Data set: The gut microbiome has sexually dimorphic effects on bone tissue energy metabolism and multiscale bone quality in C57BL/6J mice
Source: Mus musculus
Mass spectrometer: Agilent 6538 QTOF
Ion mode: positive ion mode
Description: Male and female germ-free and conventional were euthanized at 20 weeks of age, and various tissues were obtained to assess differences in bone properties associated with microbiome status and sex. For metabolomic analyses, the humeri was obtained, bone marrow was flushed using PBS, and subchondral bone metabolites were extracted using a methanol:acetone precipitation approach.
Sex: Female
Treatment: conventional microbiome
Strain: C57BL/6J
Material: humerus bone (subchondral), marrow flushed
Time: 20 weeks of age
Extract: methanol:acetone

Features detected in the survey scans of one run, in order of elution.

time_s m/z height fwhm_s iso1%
665 141.957 3.5e3 12 -
665 125.960 1.5e3 25 -
666 143.991 2.6e3 19 -
666 113.939 2.1e3 16 -
666 248.893 1.9e3 89 -
666 204.884 1.7e3 50 -
668 127.028 2.8e3 14 -
669 170.069 9.2e3 12 -
669 229.085 8.3e3 10 -
669 126.023 5.4e3 10 -
669 285.276 1.9e3 65 -
669 457.164 1.7e3 8 -
669 116.928 1.6e3 20 -
669 125.014 1.1e3 8 -
669 318.871 8.0e2 15 -
670 230.092 2.5e3 12 -
670 245.095 1.8e3 262 -
672 174.143 1.8e3 18 -
672 102.940 1.8e3 30 -
673 132.071 1.9e3 10 -
673 162.916 1.8e3 35 -
674 111.943 2.8e3 20 -
674 193.904 1.9e3 7 -
674 128.960 1.8e3 19 -
674 113.935 1.5e3 18 -
674 297.164 1.2e3 16 -
674 126.089 1.2e3 14 -
676 158.972 8.6e2 15 -
677 134.887 3.6e3 12 -
677 205.905 2.2e3 124 -
677 201.883 1.0e3 11 -
680 120.964 3.8e3 23 -
680 220.927 1.2e3 11 -
681 288.918 1.1e3 30 -
683 115.956 2.9e3 67 -
683 262.918 1.5e3 8 -
683 154.899 1.0e3 14 -
683 122.141 8.2e2 8 -
684 126.961 3.3e3 33 -
684 200.852 1.2e3 31 -
